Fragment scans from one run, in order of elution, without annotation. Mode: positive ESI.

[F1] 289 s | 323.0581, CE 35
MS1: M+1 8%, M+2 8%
69.0052 6
72.9753 5
89.0601 9
92.1231 6
190.0130 19
191.0166 13
197.0440 6
323.0593 100

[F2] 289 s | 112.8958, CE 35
95.0243 100
112.8960 53

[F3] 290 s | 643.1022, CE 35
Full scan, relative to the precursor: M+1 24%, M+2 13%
227.9691 3
360.0121 100

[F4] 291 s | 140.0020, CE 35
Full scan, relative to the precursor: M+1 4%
56.6523 83
58.1849 78
58.9582 74
63.1925 91
69.0338 100
90.2090 88
114.5886 80
131.1506 89

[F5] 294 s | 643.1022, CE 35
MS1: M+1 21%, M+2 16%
360.0121 100

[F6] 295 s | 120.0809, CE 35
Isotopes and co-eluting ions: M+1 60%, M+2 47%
70.7232 22
93.1915 22
103.0546 69
120.0810 100

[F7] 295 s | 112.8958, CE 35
52.9185 45
65.0918 50
95.0242 100

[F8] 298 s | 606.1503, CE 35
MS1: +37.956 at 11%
190.0134 5
322.0560 100
323.0593 62

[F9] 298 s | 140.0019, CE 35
52.5115 76
53.8864 89
60.6698 71
68.4999 81
69.0339 100
69.3643 80
71.0024 80
79.8447 79
86.2277 92
87.3506 77
109.3718 92

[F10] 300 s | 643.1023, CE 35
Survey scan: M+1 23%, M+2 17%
227.9691 5
360.0121 100

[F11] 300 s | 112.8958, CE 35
60.0367 61
89.9280 62
95.0244 100
112.8964 78

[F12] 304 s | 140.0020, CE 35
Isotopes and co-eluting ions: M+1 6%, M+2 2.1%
51.9674 40
62.9416 40
69.0338 100
123.1314 41

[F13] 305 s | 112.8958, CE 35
55.0267 34
95.0242 71
112.8960 100

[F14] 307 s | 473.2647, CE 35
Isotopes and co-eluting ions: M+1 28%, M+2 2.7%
58.0015 5
59.0608 100
66.8988 6
71.9844 5
112.8961 23
114.8933 13
174.0148 8
287.2210 6
331.8903 6

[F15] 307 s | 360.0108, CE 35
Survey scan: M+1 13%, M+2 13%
66.9421 30
69.9441 28
71.0043 29
72.0810 78
77.0611 27
96.0111 32
112.8960 42
116.0532 51
148.1656 29
163.0759 44
209.7530 30
317.9894 31
355.9720 27
360.0118 100

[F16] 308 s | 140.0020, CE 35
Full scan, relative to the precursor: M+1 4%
52.9751 74
55.0714 57
69.0337 100
77.9980 64

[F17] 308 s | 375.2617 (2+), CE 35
58.0955 9
62.2142 9
62.5145 9
62.5541 10
80.6101 10
83.0496 100
116.1074 12
127.0753 10
141.2742 9
141.4409 9
158.1179 12
191.5104 10
210.7206 10
284.2001 11
294.4784 9
591.4246 32
592.4269 11
744.2864 10

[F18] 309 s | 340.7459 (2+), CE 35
58.0654 51
72.4422 16
81.0702 20
83.8016 16
100.8986 16
112.1938 17
112.8961 50
114.8934 56
123.1172 20
173.0288 16
173.5470 59
182.6691 16
202.1080 25
340.7461 100
461.0045 16
565.3187 16
573.4786 15
665.7145 16

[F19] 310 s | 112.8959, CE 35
56.9420 30
95.0243 48
112.8961 100

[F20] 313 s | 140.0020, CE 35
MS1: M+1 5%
52.0306 20
52.8753 15
62.0208 16
64.1633 16
74.6642 15
98.9847 100
124.3572 17

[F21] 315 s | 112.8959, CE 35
84.0808 31
112.8960 100

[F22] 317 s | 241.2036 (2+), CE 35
58.0655 100
73.0277 7
81.0702 12
95.0858 7
97.4726 6
98.9758 92
102.0674 7
116.9864 33
123.1171 18
134.9970 8
140.0024 16
177.0076 21
177.5894 6
241.2043 23
342.2646 42
392.1413 7
406.0673 7
433.5754 7

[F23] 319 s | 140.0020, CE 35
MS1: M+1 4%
52.9327 17
69.0338 38
77.0806 19
98.9847 100

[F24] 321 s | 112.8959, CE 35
57.9802 33
68.0028 27
69.0299 34
74.0524 31
112.8960 100

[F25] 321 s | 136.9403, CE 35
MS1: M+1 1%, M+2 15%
55.0164 63
81.0702 73
94.0405 100
103.8952 56
110.0354 88

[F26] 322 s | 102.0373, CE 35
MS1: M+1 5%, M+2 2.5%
60.0448 100
61.0286 20
72.9887 8
74.0063 74
102.0378 59

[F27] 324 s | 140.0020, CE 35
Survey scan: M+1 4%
50.9835 88
52.3991 80
53.8677 88
58.2024 82
68.4978 86
70.6195 78
92.0064 74
117.8706 100

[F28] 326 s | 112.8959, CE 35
70.0655 22
112.8963 100

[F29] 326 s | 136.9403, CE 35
58.9095 38
81.0702 65
97.9202 32
103.8919 36
110.0353 100
119.0357 76

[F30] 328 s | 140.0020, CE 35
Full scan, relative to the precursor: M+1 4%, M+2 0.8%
50.8797 81
54.7235 90
64.6344 93
86.1255 79
87.4696 86
89.3205 94
110.7732 89
114.6115 100
116.7716 88
117.3051 98
125.1010 80

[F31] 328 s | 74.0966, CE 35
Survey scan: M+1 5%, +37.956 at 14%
63.3742 7
74.0968 100

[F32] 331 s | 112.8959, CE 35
50.3938 30
55.6018 30
62.1565 28
107.4468 31
110.4943 28
112.8959 100

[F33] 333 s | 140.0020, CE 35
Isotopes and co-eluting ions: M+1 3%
51.4831 98
65.7686 95
66.3993 99
69.0339 100
98.9846 100
127.2790 98

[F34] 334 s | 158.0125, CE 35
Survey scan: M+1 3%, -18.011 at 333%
50.0735 26
58.0653 100
70.0654 46

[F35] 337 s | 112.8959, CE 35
60.9131 25
103.8510 25
112.8960 100

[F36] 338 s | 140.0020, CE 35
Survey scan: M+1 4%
67.9602 22
69.0337 33
98.9846 100
114.5281 20

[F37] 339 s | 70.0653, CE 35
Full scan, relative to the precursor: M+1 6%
59.1399 11
68.1656 10
70.0656 100

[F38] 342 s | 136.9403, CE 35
81.0703 93
84.0955 42
91.0548 42
94.0403 40
110.0353 61
119.0356 100

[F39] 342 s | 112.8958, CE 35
112.0510 33
112.8961 57
112.8999 12
113.1080 100

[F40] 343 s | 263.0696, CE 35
59.0495 12
112.8963 100
114.8935 48
142.0323 16

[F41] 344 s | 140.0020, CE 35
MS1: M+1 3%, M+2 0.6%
58.7000 63
59.7172 65
65.7994 64
69.0339 100
102.9150 67
110.8237 70
132.4826 64

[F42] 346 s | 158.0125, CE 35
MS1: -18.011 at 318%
58.0654 65
70.0654 100
76.0510 31
101.8587 36
112.0872 49

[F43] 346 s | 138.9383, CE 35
69.0338 100
73.9146 43
85.9190 43
93.0449 82
105.0392 44
121.0399 61

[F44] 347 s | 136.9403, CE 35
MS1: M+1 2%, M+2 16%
57.0079 60
81.0702 100
119.0356 76
129.0389 54

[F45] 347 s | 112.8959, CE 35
57.5080 19
112.8961 100

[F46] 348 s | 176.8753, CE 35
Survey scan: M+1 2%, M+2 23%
66.9581 20
71.0649 23
74.0603 49
110.9828 20
117.1576 23
148.8211 21
170.0827 21
176.8759 100

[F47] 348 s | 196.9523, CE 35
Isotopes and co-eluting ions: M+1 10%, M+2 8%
50.6629 96
51.1232 81
60.7404 90
148.4147 84
149.5480 100
153.7982 90
155.2552 98
164.0538 85

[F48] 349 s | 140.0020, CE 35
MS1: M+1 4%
63.9128 90
64.0619 89
69.0338 100
80.0081 79
83.0916 96
102.9095 77
105.1358 79

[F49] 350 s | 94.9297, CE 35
51.2860 58
53.9977 76
58.1394 64
60.7417 54
62.1385 62
66.5830 66
74.7254 56
94.9299 100

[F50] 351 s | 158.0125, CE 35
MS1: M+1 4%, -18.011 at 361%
58.0653 100
89.9046 83
116.9665 93

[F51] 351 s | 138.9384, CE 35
69.0338 74
93.0450 57
94.0289 64
94.9301 79
121.0400 100

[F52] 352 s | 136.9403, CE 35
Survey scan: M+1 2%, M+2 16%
62.9668 67
70.9779 65
81.0702 94
87.9807 72
119.0356 100

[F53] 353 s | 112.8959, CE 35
81.9211 30
102.0189 33
102.0526 32
112.8959 100

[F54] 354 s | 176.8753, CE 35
57.0661 20
65.0232 22
69.9446 21
81.0895 22
111.0080 22
118.0866 40
152.9403 21
164.9290 19
176.8760 100

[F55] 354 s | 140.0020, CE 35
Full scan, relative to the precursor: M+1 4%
50.5167 53
60.4994 63
61.6123 54
61.8800 70
67.2243 52
69.0338 100
80.7047 51
91.1340 60

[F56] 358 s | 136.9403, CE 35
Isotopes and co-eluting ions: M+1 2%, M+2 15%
59.0409 39
62.9984 38
81.0702 37
110.0350 39
119.0356 100

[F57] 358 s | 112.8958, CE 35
51.8342 57
66.1203 63
88.1648 62
112.8961 100

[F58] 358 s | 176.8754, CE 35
60.4022 44
63.3362 49
69.2194 53
69.6636 48
88.5847 57
91.9772 48
94.8172 52
95.4549 44
103.4163 48
106.4442 54
110.6796 53
118.0868 53
122.3310 46
127.7516 58
176.8759 100

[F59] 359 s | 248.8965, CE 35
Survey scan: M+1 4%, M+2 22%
62.6995 14
72.2872 14
72.4749 13
80.4803 14
94.9301 100
103.4168 13
114.3601 14
114.7205 16
154.2152 16
156.2751 14
164.9837 14
206.8867 19

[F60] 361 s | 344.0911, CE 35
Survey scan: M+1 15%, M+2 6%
70.0653 36
89.9925 12
103.0535 13
197.0380 17
269.0599 18
280.0754 17
326.0812 18
344.0923 100

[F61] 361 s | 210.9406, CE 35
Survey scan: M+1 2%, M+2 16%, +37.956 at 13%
59.0495 100
127.8314 8
162.8421 10
165.1401 9

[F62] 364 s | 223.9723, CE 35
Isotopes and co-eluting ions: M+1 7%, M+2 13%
50.6918 26
51.5416 25
51.5438 23
52.6211 24
66.0031 30
71.6654 27
83.6462 28
88.5592 30
94.9299 35
107.5965 24
108.8363 23
122.2493 29
168.7859 31
182.3745 30
223.9729 100

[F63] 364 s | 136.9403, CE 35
62.0784 38
81.0702 69
110.0353 59
119.0356 100
130.0469 44

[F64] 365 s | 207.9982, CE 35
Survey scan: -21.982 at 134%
56.0497 44
58.9254 44
74.0604 100
78.9560 55
104.9520 37
130.0296 43
172.1460 46
180.2001 41
185.2134 47
207.9985 58

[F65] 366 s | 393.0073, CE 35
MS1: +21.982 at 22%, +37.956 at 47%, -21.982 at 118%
57.0703 4
115.9349 5
130.0502 6
148.0609 13
149.9794 5
168.0233 4
232.9278 5
245.9550 100
311.3769 5
376.2609 58

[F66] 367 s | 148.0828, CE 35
84.0449 100
102.0556 18
130.0507 14

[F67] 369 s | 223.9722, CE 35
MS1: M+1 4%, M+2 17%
62.9760 73
65.0856 73
67.0374 85
109.1091 84
125.0801 81
137.0747 80
189.9134 73
192.7830 74
196.9807 73
223.9729 100

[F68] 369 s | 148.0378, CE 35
84.0449 100
102.0556 16
130.0505 13

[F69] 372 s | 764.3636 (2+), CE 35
55.8696 3
61.6479 4
86.0968 4
98.2152 3
120.0811 16
137.0113 3
144.0884 3
149.7493 3
173.5478 13
183.9791 4
219.1500 14
247.1445 5
288.7983 3
314.7504 4
385.5394 4
615.5182 3
764.3670 100
876.9073 4

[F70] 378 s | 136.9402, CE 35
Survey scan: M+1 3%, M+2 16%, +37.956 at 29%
67.0294 38
81.0702 49
94.0403 43
95.0858 46
99.8742 31
119.0355 100

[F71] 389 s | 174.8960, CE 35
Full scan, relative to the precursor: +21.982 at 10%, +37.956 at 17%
58.0657 32
84.0447 26
140.0712 45
158.0816 100

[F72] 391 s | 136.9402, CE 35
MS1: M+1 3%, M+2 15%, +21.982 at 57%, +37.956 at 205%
56.0133 44
81.0701 100
96.0818 37
97.9349 35
108.9154 36
110.0353 51

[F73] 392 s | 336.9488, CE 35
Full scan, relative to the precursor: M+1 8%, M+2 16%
54.0004 12
57.0701 16
59.0495 28
103.0759 20
156.8858 29
174.8967 25
182.1408 17
182.7863 17
205.2023 17
265.0204 15
318.9391 16
336.9500 100

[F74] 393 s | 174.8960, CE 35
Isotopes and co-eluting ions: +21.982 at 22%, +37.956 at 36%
76.9715 62
79.1068 69
100.0760 100
161.1370 80

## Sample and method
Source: Vibrio cholerae
Instrument: Thermo Fusion Orbitrap
Material: bacterial cells
Method: hilic pos
Strain: N16961 background
Sample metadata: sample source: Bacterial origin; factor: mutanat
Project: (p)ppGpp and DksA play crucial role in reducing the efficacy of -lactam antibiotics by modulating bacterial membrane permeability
